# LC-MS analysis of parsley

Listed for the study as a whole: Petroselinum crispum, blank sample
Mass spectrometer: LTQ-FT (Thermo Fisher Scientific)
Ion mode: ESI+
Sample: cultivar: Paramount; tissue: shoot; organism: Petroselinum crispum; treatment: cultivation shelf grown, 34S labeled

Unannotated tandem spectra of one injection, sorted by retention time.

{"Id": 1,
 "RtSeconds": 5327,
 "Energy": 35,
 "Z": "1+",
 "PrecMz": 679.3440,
 "peakList": [[347.6862, 8], [389.2990, 13], [429.2137, 38], [469.2337, 9], [507.3691, 100], [589.2536, 16], [605.3391, 18], [615.1440, 8], [616.4954, 8], [621.6049, 9], [633.5372, 10], [643.5521, 12], [647.4673, 9], [649.2545, 10], [651.4750, 10], [660.5823, 29], [661.4958, 43], [664.8532, 8]]}

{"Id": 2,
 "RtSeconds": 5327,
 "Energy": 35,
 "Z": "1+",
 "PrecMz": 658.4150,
 "peakList": [[383.4556, 6], [443.3515, 25], [461.4333, 100], [478.9268, 6], [479.5861, 11], [510.1053, 9], [512.9225, 5], [517.5427, 7], [597.4533, 8], [598.5915, 6], [599.5771, 9], [605.5112, 52], [622.3445, 16], [623.2700, 15], [625.6065, 7], [639.4376, 21], [640.2939, 15], [641.1273, 5]]}

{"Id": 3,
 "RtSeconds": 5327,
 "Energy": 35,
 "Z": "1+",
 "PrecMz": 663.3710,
 "peakList": [[413.2512, 22], [491.3388, 100], [551.3746, 2], [607.4240, 4]]}

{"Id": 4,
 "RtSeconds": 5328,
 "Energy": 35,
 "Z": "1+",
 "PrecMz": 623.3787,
 "peakList": [[307.3487, 15], [309.2931, 8], [371.2417, 11], [373.3787, 10], [433.3232, 9], [451.4111, 7], [461.3879, 11], [477.5722, 8], [479.5176, 8], [489.2543, 9], [531.4333, 11], [563.5130, 15], [565.4311, 9], [569.6281, 16], [579.3069, 7], [587.5389, 24], [604.4650, 13], [605.4468, 100]]}

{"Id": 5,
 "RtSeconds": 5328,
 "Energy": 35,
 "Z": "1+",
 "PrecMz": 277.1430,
 "peakList": [[83.0082, 100], [123.1270, 12], [135.1356, 11], [149.0794, 21], [151.0872, 8], [162.9721, 12], [165.1494, 10], [177.1301, 8], [181.0332, 8], [195.1268, 17], [221.1070, 24], [231.2643, 14], [235.1250, 34], [241.1872, 17], [245.1464, 9], [249.0347, 32], [259.2701, 66], [262.0795, 8]]}

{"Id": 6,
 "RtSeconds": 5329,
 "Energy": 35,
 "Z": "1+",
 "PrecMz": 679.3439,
 "peakList": [[228.9266, 7], [285.2853, 10], [295.3332, 12], [367.1788, 7], [429.2714, 33], [447.3740, 9], [469.4121, 9], [507.3718, 100], [525.0668, 8], [538.4489, 10], [619.3544, 25], [623.4772, 8], [624.6769, 8], [635.9686, 7], [643.7582, 10], [660.5384, 29], [661.2868, 49], [663.9612, 19]]}

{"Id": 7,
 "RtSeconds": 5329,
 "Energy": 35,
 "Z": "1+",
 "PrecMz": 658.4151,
 "peakList": [[229.1308, 6], [292.2905, 4], [307.2745, 14], [383.2862, 4], [421.2285, 6], [426.4910, 4], [443.4091, 11], [461.3744, 100], [479.4543, 18], [520.5267, 4], [570.2985, 8], [605.3375, 53], [613.9266, 5], [623.3984, 13], [626.2579, 5], [639.5396, 14], [640.5816, 18], [641.5184, 4]]}

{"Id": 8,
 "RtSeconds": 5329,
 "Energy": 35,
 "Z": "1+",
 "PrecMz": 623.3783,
 "peakList": [[215.1966, 7], [227.0860, 8], [309.2387, 20], [343.2133, 6], [371.3478, 12], [373.2039, 10], [433.4881, 6], [459.2607, 7], [461.5113, 8], [477.2358, 8], [479.2982, 11], [563.4928, 10], [564.5151, 7], [569.5279, 10], [587.4126, 21], [593.0797, 7], [604.4582, 17], [605.4397, 100]]}

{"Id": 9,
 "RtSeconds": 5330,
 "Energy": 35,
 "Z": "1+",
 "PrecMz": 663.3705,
 "peakList": [[413.3381, 20], [491.3526, 100], [607.3575, 6]]}

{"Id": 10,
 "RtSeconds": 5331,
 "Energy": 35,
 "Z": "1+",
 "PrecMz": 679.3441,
 "peakList": [[337.0006, 11], [369.6537, 9], [420.1002, 9], [429.2818, 21], [479.3976, 9], [483.3616, 10], [507.2831, 100], [516.3485, 9], [538.9337, 9], [585.6884, 14], [591.3847, 12], [619.6639, 12], [621.1668, 25], [629.7559, 8], [642.9122, 10], [660.5130, 34], [661.3741, 57], [662.0706, 8]]}

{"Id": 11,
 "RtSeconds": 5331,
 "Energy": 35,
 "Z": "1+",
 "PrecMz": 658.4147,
 "peakList": [[215.2679, 4], [229.1824, 10], [307.1722, 9], [327.2219, 5], [409.1530, 4], [443.5183, 16], [461.4388, 100], [479.4251, 6], [513.4412, 4], [517.4441, 5], [569.4100, 4], [587.7681, 6], [601.7303, 4], [605.4780, 46], [623.2073, 16], [639.5958, 17], [640.4066, 16], [641.1692, 8]]}

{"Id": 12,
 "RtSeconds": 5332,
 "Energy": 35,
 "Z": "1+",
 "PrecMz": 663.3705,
 "peakList": [[413.2608, 21], [491.3561, 100], [607.3306, 4]]}

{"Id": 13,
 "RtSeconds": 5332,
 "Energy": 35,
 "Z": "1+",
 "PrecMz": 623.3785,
 "peakList": [[215.1860, 8], [223.1581, 8], [227.1273, 15], [299.1917, 8], [307.3007, 8], [309.3054, 13], [325.3373, 9], [343.2957, 8], [371.3433, 12], [373.1493, 9], [479.5847, 13], [531.4326, 11], [563.3571, 20], [565.4002, 10], [575.3339, 8], [587.4672, 18], [604.6826, 22], [605.5418, 100]]}

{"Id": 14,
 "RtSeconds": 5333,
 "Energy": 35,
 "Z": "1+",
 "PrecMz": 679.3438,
 "peakList": [[327.2802, 7], [426.3249, 10], [429.2680, 38], [447.3743, 14], [469.5188, 7], [488.3334, 10], [507.2892, 100], [549.4973, 6], [581.2420, 7], [591.4990, 7], [607.8537, 16], [619.6556, 14], [625.5194, 7], [632.6233, 10], [642.2842, 15], [643.5195, 7], [660.7272, 29], [661.6339, 43]]}

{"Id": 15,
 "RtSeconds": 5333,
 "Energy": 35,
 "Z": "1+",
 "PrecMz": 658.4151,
 "peakList": [[307.2302, 8], [351.2875, 5], [382.4604, 6], [443.3842, 9], [455.3430, 5], [461.4940, 100], [479.4428, 14], [498.1269, 5], [517.5906, 9], [605.4547, 51], [608.2407, 6], [612.3604, 5], [614.7603, 5], [623.0777, 16], [630.2329, 7], [639.6643, 17], [640.5698, 22], [641.3032, 11]]}

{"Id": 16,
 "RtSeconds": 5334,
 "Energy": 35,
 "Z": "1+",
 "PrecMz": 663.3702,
 "peakList": [[413.3339, 21], [491.3638, 100], [551.3863, 3], [607.4538, 3]]}

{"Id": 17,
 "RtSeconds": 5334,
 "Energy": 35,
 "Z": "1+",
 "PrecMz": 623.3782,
 "peakList": [[227.0625, 19], [245.1754, 9], [307.1920, 13], [309.2698, 19], [325.3199, 12], [335.4061, 11], [371.3477, 19], [373.2589, 9], [433.3571, 9], [549.5203, 11], [563.5244, 9], [569.4807, 11], [577.5237, 9], [587.3602, 34], [591.2636, 8], [595.3112, 9], [604.6638, 19], [605.4881, 100]]}

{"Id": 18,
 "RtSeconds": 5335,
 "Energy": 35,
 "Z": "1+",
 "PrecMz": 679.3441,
 "peakList": [[286.9411, 8], [381.2977, 9], [411.3138, 9], [418.3289, 8], [429.2518, 17], [445.2635, 12], [459.7294, 6], [507.3431, 100], [583.4087, 11], [587.2562, 16], [591.5594, 7], [608.4760, 7], [622.6901, 6], [635.6323, 11], [642.7984, 6], [660.4791, 35], [661.4175, 38], [662.0430, 14]]}

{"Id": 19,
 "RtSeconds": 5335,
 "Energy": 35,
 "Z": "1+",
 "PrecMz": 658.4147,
 "peakList": [[268.0742, 4], [383.2687, 6], [415.2548, 5], [443.4641, 26], [461.3635, 100], [479.3546, 18], [517.5901, 4], [559.6175, 4], [573.6191, 4], [581.6866, 4], [584.5870, 4], [594.2911, 5], [599.3347, 5], [605.4921, 30], [623.4531, 8], [627.6254, 4], [639.2672, 8], [640.6431, 26]]}

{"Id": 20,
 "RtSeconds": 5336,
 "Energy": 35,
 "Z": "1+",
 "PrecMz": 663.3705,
 "peakList": [[413.3622, 19], [491.3688, 100], [607.3284, 4]]}

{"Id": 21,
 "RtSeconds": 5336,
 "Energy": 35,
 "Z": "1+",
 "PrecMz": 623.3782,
 "peakList": [[227.1398, 9], [235.2723, 10], [245.0060, 7], [309.1416, 18], [325.1771, 11], [359.3007, 8], [373.3419, 9], [415.2523, 9], [433.2842, 10], [537.1081, 8], [549.1940, 7], [563.3851, 13], [569.4991, 13], [577.0934, 7], [587.4080, 40], [591.3102, 8], [604.4564, 14], [605.5007, 100]]}

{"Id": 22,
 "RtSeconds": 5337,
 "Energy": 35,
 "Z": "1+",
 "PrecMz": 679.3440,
 "peakList": [[369.2875, 11], [403.3080, 10], [495.4648, 11], [503.4496, 11], [507.4022, 100], [513.5496, 11], [537.3188, 11], [595.4743, 11], [601.6418, 11], [616.8743, 14], [619.2737, 34], [623.3943, 11], [633.4158, 20], [643.4503, 19], [647.3891, 15], [650.2935, 10], [660.3133, 43], [661.3442, 52]]}

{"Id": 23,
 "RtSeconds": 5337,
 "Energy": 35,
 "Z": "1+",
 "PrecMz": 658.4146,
 "peakList": [[219.1672, 4], [229.1264, 5], [261.2508, 4], [307.2220, 8], [313.2879, 4], [369.2590, 4], [433.3625, 6], [443.2435, 11], [461.4438, 100], [479.7023, 8], [517.7045, 5], [600.7422, 11], [605.3977, 31], [614.3477, 5], [623.3052, 12], [639.7133, 28], [640.4937, 35], [641.4808, 12]]}

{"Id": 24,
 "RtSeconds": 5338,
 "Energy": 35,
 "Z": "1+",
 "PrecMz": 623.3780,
 "peakList": [[227.1115, 23], [233.2371, 7], [301.3233, 6], [309.3018, 22], [371.2864, 18], [373.2749, 7], [391.2134, 6], [405.4985, 6], [407.3287, 6], [479.0596, 6], [503.4841, 7], [537.5145, 6], [569.4838, 10], [576.2995, 8], [587.3738, 23], [591.5272, 6], [604.8265, 24], [605.5917, 100]]}

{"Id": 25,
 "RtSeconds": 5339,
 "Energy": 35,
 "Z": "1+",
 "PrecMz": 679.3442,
 "peakList": [[389.3910, 9], [429.2939, 22], [449.3436, 20], [491.4525, 17], [503.5063, 9], [506.4696, 9], [507.2778, 100], [517.7275, 10], [549.4566, 8], [560.4908, 8], [603.3807, 10], [606.0632, 13], [618.4088, 12], [619.5424, 10], [647.3674, 18], [660.4763, 29], [661.0781, 31], [661.7041, 61]]}

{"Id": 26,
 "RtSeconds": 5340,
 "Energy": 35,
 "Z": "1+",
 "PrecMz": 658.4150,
 "peakList": [[229.0617, 7], [307.2237, 7], [345.1094, 7], [351.2181, 6], [353.3342, 6], [440.8229, 4], [443.3607, 20], [461.4819, 100], [479.3865, 16], [517.5855, 7], [597.7933, 5], [605.5573, 41], [612.1861, 5], [621.6866, 4], [623.2203, 13], [635.3488, 5], [639.6913, 10], [640.5607, 27]]}

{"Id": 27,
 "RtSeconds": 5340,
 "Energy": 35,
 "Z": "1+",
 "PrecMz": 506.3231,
 "peakList": [[291.3433, 5], [334.3577, 2], [365.3278, 73], [445.1398, 4], [488.2131, 100]]}

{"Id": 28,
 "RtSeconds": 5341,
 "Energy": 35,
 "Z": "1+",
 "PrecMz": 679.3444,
 "peakList": [[335.3988, 10], [365.4097, 11], [409.4026, 11], [429.2520, 24], [492.3768, 8], [494.4584, 8], [507.2150, 100], [517.7193, 9], [534.7730, 15], [550.5885, 14], [576.7015, 10], [625.3315, 8], [632.5128, 9], [635.6017, 13], [642.5999, 15], [647.4504, 8], [660.5917, 35], [661.5140, 76]]}

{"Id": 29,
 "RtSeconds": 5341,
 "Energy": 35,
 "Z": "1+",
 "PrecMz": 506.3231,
 "peakList": [[273.2303, 2], [291.3261, 6], [365.3224, 84], [445.2540, 5], [488.2332, 100]]}

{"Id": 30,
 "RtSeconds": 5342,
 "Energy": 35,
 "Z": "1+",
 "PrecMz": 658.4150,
 "peakList": [[229.0354, 7], [307.3766, 15], [435.6736, 9], [443.1768, 11], [461.4194, 100], [479.6698, 6], [497.7001, 7], [506.0408, 9], [517.5720, 20], [558.5919, 6], [560.4595, 8], [599.6852, 6], [602.8113, 6], [605.5905, 37], [613.7145, 9], [639.5510, 26], [640.5615, 47], [641.6290, 10]]}

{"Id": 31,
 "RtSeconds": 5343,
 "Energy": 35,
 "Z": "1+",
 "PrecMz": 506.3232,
 "peakList": [[291.2701, 5], [365.4348, 78], [445.2573, 4], [488.3333, 100]]}

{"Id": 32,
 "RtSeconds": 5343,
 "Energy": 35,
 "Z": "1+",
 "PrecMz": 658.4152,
 "peakList": [[229.2012, 22], [367.3152, 6], [378.4067, 6], [383.4128, 8], [443.4656, 14], [461.4664, 100], [479.3576, 23], [517.5219, 14], [566.4297, 7], [587.2214, 6], [598.3519, 11], [599.3599, 7], [605.4692, 41], [622.9232, 6], [626.4595, 14], [639.4528, 14], [640.5757, 85], [641.3688, 8]]}

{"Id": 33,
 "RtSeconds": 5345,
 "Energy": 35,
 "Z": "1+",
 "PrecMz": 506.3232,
 "peakList": [[291.3610, 6], [365.3234, 90], [445.3862, 4], [488.2636, 100]]}

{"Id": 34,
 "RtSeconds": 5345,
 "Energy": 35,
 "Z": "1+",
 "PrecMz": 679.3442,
 "peakList": [[361.2056, 14], [366.9370, 14], [441.4480, 14], [489.0045, 19], [507.3546, 100], [521.4367, 14], [530.9650, 17], [561.6294, 14], [605.6652, 14], [619.5659, 58], [633.1486, 30], [634.1730, 15], [635.2380, 17], [637.0843, 17], [643.4900, 19], [647.3532, 14], [660.4905, 50], [661.4745, 58]]}

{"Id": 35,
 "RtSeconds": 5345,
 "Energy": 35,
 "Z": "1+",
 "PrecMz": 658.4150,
 "peakList": [[229.1741, 18], [269.9279, 11], [383.2963, 14], [396.9975, 22], [421.4437, 13], [443.4463, 12], [448.7869, 10], [461.3447, 100], [498.5020, 11], [517.4329, 100], [605.5339, 79], [608.5865, 13], [621.8362, 17], [622.9486, 19], [623.6445, 14], [639.4955, 39], [640.5297, 84], [641.5191, 18]]}

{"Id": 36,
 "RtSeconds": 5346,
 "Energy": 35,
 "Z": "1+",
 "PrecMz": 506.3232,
 "peakList": [[273.2941, 3], [291.3533, 7], [365.4124, 83], [445.2980, 5], [488.2651, 100]]}

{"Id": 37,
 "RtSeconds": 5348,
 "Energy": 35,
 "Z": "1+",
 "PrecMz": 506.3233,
 "peakList": [[291.2955, 6], [365.3596, 88], [445.1974, 3], [487.7079, 13], [488.3101, 100], [489.0029, 2]]}

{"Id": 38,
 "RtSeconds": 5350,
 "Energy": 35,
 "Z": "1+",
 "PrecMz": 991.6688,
 "peakList": [[478.4261, 37], [496.4168, 100], [510.4501, 6], [599.4291, 8]]}

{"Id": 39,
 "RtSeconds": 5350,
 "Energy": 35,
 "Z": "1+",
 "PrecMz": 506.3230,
 "peakList": [[273.1751, 2], [291.2924, 4], [334.2721, 3], [365.4168, 91], [445.3000, 4], [475.2447, 3], [487.6954, 13], [488.2966, 100]]}

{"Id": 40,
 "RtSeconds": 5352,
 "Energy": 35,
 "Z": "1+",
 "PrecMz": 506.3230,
 "peakList": [[273.2845, 3], [291.2582, 6], [334.2767, 5], [365.4413, 100], [445.1853, 7], [462.2844, 3], [487.1947, 8], [488.3089, 94]]}

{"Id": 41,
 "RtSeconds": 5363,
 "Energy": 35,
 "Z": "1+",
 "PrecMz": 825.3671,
 "peakList": [[271.0676, 100], [313.1099, 3], [403.1699, 3], [512.5029, 5], [675.3187, 5], [693.2935, 60]]}

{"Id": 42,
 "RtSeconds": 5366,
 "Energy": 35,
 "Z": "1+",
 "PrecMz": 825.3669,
 "peakList": [[271.0427, 100], [313.1457, 4], [512.4525, 5], [675.4485, 5], [693.4024, 56]]}

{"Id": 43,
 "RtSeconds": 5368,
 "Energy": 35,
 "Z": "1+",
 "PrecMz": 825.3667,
 "peakList": [[271.0847, 100], [313.2287, 4], [379.1622, 2], [403.1260, 3], [512.4255, 6], [675.3823, 5], [693.3027, 63]]}

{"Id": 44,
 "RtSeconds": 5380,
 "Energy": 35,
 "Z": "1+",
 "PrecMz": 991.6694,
 "peakList": [[478.4585, 32], [496.3895, 100], [510.4582, 5], [599.4119, 8], [932.6591, 3]]}

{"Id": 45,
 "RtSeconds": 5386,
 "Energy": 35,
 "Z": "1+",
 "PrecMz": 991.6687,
 "peakList": [[478.4496, 33], [496.3943, 100], [510.4962, 6], [599.4373, 8], [932.7159, 2]]}

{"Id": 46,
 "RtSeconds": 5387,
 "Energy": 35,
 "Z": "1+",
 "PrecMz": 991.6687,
 "peakList": [[478.4240, 38], [479.4929, 5], [496.3812, 100], [497.4809, 16], [510.4263, 6], [599.3282, 7]]}

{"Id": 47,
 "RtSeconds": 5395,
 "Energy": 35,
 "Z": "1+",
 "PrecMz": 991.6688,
 "peakList": [[478.4891, 42], [496.4803, 100], [510.4750, 5], [599.4283, 7], [932.7761, 3]]}

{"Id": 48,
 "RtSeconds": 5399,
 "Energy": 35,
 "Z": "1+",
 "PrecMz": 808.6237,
 "peakList": [[419.3347, 14], [496.5270, 100], [790.4684, 5]]}

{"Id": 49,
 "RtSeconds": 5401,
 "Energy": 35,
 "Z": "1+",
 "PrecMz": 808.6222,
 "peakList": [[313.3434, 11], [419.4426, 14], [437.4153, 3], [478.2460, 3], [496.4685, 100], [790.5173, 3]]}

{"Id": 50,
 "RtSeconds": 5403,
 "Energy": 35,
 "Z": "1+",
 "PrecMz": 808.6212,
 "peakList": [[313.2545, 6], [419.3973, 14], [478.5731, 2], [496.4342, 100], [790.7357, 3]]}

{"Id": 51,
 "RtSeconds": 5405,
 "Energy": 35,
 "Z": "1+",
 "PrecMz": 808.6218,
 "peakList": [[313.3588, 8], [419.4467, 12], [478.5607, 3], [496.4365, 100]]}

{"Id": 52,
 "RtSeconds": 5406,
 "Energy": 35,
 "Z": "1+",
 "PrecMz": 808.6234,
 "peakList": [[313.3628, 8], [419.4362, 14], [478.4265, 2], [496.5161, 100], [790.7297, 6]]}

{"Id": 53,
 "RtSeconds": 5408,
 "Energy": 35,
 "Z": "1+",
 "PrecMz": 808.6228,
 "peakList": [[313.3587, 9], [419.3940, 17], [496.4142, 100], [790.5399, 6]]}

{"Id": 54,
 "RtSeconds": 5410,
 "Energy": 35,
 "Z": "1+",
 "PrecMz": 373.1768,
 "peakList": [[139.0555, 7], [173.1604, 14], [225.1543, 6], [230.9129, 7], [233.2787, 8], [265.0176, 12], [273.0964, 45], [279.1478, 20], [290.9980, 13], [303.2104, 12], [313.2735, 17], [316.9841, 11], [329.0851, 11], [337.3944, 14], [341.1809, 13], [345.2684, 11], [354.3810, 96], [355.2884, 100]]}

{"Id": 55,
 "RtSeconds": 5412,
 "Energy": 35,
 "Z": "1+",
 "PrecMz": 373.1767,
 "peakList": [[197.0889, 6], [235.0794, 9], [273.2049, 42], [277.1585, 7], [280.1816, 9], [285.2188, 8], [290.7227, 12], [305.0530, 8], [326.0966, 48], [326.9962, 9], [329.2990, 14], [331.1144, 8], [336.3665, 7], [337.2865, 8], [344.3974, 11], [354.4195, 100], [355.3238, 90], [363.4315, 14]]}

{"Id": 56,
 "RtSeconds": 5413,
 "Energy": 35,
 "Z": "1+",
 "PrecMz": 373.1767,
 "peakList": [[159.0408, 7], [202.1388, 11], [225.0286, 13], [263.2097, 7], [273.2331, 40], [279.2668, 10], [281.2746, 8], [291.1730, 10], [299.3032, 11], [312.7729, 7], [317.3398, 10], [326.1622, 46], [327.2960, 14], [337.1927, 17], [354.3635, 82], [355.3240, 100], [356.1540, 12], [357.2140, 25]]}

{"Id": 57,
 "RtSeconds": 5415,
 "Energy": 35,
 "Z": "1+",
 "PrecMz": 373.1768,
 "peakList": [[138.8627, 12], [163.1777, 12], [216.2286, 12], [224.9567, 12], [255.0536, 14], [258.9110, 12], [261.9872, 11], [273.2153, 72], [279.2845, 13], [281.1541, 22], [288.8280, 12], [291.2973, 16], [326.1352, 64], [327.1225, 18], [337.3319, 22], [354.3837, 100], [355.3174, 90], [357.0014, 30]]}

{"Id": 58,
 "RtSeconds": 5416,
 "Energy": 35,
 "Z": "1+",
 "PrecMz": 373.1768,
 "peakList": [[138.9330, 20], [241.0241, 10], [267.2052, 9], [273.1812, 93], [280.3108, 14], [282.9835, 9], [291.3362, 15], [299.2052, 9], [313.3716, 16], [317.3123, 12], [326.2347, 73], [327.3629, 15], [336.7933, 21], [345.1055, 15], [354.3166, 86], [355.2170, 100], [356.1762, 17], [357.1690, 17]]}

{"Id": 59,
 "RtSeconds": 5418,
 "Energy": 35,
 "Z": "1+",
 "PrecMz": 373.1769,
 "peakList": [[139.0487, 15], [187.1096, 11], [267.0902, 9], [269.2909, 8], [273.2569, 46], [277.1047, 7], [280.2641, 11], [290.1523, 7], [291.0031, 9], [297.2982, 8], [299.2884, 14], [310.2615, 9], [326.2069, 57], [327.2182, 11], [337.3296, 20], [355.2047, 100], [356.1803, 20], [357.0580, 19]]}

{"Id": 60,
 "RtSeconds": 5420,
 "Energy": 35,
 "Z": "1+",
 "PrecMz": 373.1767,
 "peakList": [[139.0849, 9], [151.0712, 6], [229.2295, 6], [253.1008, 10], [255.2424, 6], [273.0162, 59], [283.3385, 6], [289.1810, 7], [291.3017, 23], [326.0760, 35], [339.0890, 6], [344.0239, 7], [353.7217, 7], [354.3643, 100], [355.2853, 84], [356.2645, 8], [357.0581, 31], [358.0957, 7]]}

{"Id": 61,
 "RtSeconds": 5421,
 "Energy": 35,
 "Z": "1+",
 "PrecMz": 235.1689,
 "peakList": [[119.0770, 9], [121.0725, 28], [124.9970, 9], [133.0722, 10], [137.1155, 8], [141.0784, 10], [147.0771, 7], [151.0702, 6], [161.0857, 6], [165.1409, 6], [175.1540, 41], [177.0199, 7], [179.0383, 25], [189.2052, 76], [193.0579, 6], [199.1337, 9], [207.1247, 7], [217.1179, 100]]}

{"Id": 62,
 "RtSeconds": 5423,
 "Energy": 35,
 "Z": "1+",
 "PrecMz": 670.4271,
 "peakList": [[199.0811, 6], [239.2162, 3], [255.1767, 11], [273.1114, 15], [297.3157, 5], [313.3480, 74], [407.0671, 3], [441.4507, 15], [453.5153, 21], [493.4425, 9], [495.5210, 6], [511.4204, 39], [528.8471, 14], [529.4712, 100], [636.5622, 4], [651.5190, 5], [652.4397, 3]]}

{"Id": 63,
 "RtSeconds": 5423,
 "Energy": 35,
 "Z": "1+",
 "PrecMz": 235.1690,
 "peakList": [[119.0362, 8], [121.0453, 29], [124.9979, 8], [133.0664, 10], [136.9467, 7], [141.0750, 9], [147.0177, 5], [151.1290, 6], [161.1056, 6], [164.9556, 5], [175.0573, 39], [177.2136, 6], [179.0913, 28], [189.0974, 77], [193.0495, 7], [199.1783, 8], [207.1739, 5], [217.0902, 100]]}

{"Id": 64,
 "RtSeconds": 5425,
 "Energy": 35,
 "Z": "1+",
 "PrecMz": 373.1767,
 "peakList": [[138.9301, 19], [195.0092, 9], [196.9046, 12], [202.1221, 9], [273.0966, 59], [290.9745, 13], [299.1745, 10], [315.1845, 10], [317.1548, 14], [326.2437, 39], [337.2593, 12], [340.2809, 14], [343.2768, 10], [344.4224, 17], [345.4197, 13], [354.3011, 100], [355.2354, 94], [356.3112, 20]]}

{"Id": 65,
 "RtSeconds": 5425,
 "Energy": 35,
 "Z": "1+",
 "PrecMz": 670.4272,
 "peakList": [[199.1396, 4], [203.0516, 3], [255.2094, 10], [273.1967, 12], [297.2996, 4], [313.3713, 67], [331.2129, 2], [423.5161, 4], [441.4479, 11], [453.3516, 19], [493.3822, 10], [495.5104, 5], [511.3915, 28], [529.4063, 100], [651.9105, 4]]}

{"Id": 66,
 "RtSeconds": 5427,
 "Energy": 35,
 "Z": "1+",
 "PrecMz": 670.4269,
 "peakList": [[199.1034, 3], [203.1123, 2], [255.2993, 11], [273.2181, 13], [297.3333, 5], [313.3710, 61], [441.4793, 13], [453.4480, 20], [493.4667, 11], [511.4855, 33], [529.4639, 100], [651.6148, 5], [652.4033, 4]]}

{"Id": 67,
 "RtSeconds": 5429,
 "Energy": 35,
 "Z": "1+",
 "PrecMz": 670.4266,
 "peakList": [[199.1935, 5], [255.2070, 10], [273.2053, 13], [297.3627, 4], [313.3658, 60], [331.2744, 3], [435.3616, 3], [441.4335, 10], [453.4611, 18], [493.4547, 11], [495.4312, 7], [510.8517, 4], [511.5247, 25], [529.4700, 100], [651.6183, 4]]}

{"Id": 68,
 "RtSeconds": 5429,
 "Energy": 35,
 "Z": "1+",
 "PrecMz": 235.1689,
 "peakList": [[119.0658, 11], [120.9925, 36], [123.0908, 5], [125.0900, 10], [133.1062, 12], [137.0628, 8], [141.0185, 11], [147.0821, 7], [151.0886, 6], [161.1451, 9], [165.0319, 8], [175.1047, 47], [177.0948, 8], [179.0525, 47], [189.1562, 87], [193.0818, 10], [207.0435, 8], [217.0829, 100]]}

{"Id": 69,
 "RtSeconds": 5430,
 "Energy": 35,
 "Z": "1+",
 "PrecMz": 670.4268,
 "peakList": [[199.0800, 7], [203.2522, 3], [255.2087, 9], [273.1187, 13], [297.2410, 5], [312.7730, 3], [383.4536, 3], [414.2267, 2], [441.3463, 12], [453.3868, 22], [493.4547, 13], [495.5795, 3], [511.5093, 36], [529.5165, 100], [576.5545, 3], [594.3640, 3], [651.6518, 3], [652.6158, 5]]}

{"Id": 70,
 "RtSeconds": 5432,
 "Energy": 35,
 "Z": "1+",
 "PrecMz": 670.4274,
 "peakList": [[199.1462, 5], [239.1523, 3], [255.1997, 7], [273.2836, 8], [297.3551, 6], [313.3482, 57], [423.4303, 5], [441.4813, 9], [453.4600, 23], [454.3450, 2], [493.3320, 14], [495.6544, 4], [511.3605, 33], [529.3962, 100], [576.7021, 3], [651.4828, 4], [652.5187, 8]]}

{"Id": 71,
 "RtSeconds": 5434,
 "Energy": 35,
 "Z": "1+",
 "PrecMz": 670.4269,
 "peakList": [[199.1004, 5], [215.0999, 3], [239.0606, 4], [255.2656, 7], [273.2534, 12], [297.3079, 8], [313.3212, 51], [441.3948, 18], [453.3902, 15], [493.4626, 18], [511.4246, 24], [529.4322, 100], [576.4590, 4], [616.6323, 3], [636.4337, 3], [638.7325, 5], [651.6441, 5], [652.4030, 7]]}

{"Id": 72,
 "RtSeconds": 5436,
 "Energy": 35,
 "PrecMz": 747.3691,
 "peakList": [[449.3400, 17], [481.4385, 19], [497.3562, 26], [507.2894, 100], [565.4367, 16], [582.3981, 15], [584.3364, 42], [592.7637, 15], [593.4228, 17], [605.7321, 24], [607.2928, 16], [629.4293, 19], [679.2806, 43], [686.7035, 15], [701.4302, 35], [711.9021, 17], [728.3764, 61], [729.4765, 50]]}

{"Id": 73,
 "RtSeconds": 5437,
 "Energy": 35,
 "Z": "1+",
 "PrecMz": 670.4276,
 "peakList": [[199.2375, 3], [255.2354, 8], [273.2458, 12], [297.2752, 5], [313.3583, 57], [331.1823, 4], [423.4232, 3], [441.4313, 18], [453.3945, 11], [493.5396, 9], [495.4554, 5], [511.4005, 32], [529.4120, 100], [624.3746, 3], [626.7500, 3], [651.9020, 14], [652.7060, 6], [653.3966, 3]]}

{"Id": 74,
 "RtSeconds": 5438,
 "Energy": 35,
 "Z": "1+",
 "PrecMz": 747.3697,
 "peakList": [[307.2598, 14], [491.3594, 21], [497.3916, 38], [507.2896, 100], [519.3867, 17], [529.4786, 21], [563.5527, 16], [573.8613, 16], [584.5557, 18], [657.6143, 16], [660.7890, 16], [679.4025, 45], [689.4802, 23], [701.5782, 17], [702.8710, 19], [703.6895, 14], [728.5724, 48], [729.2241, 67]]}
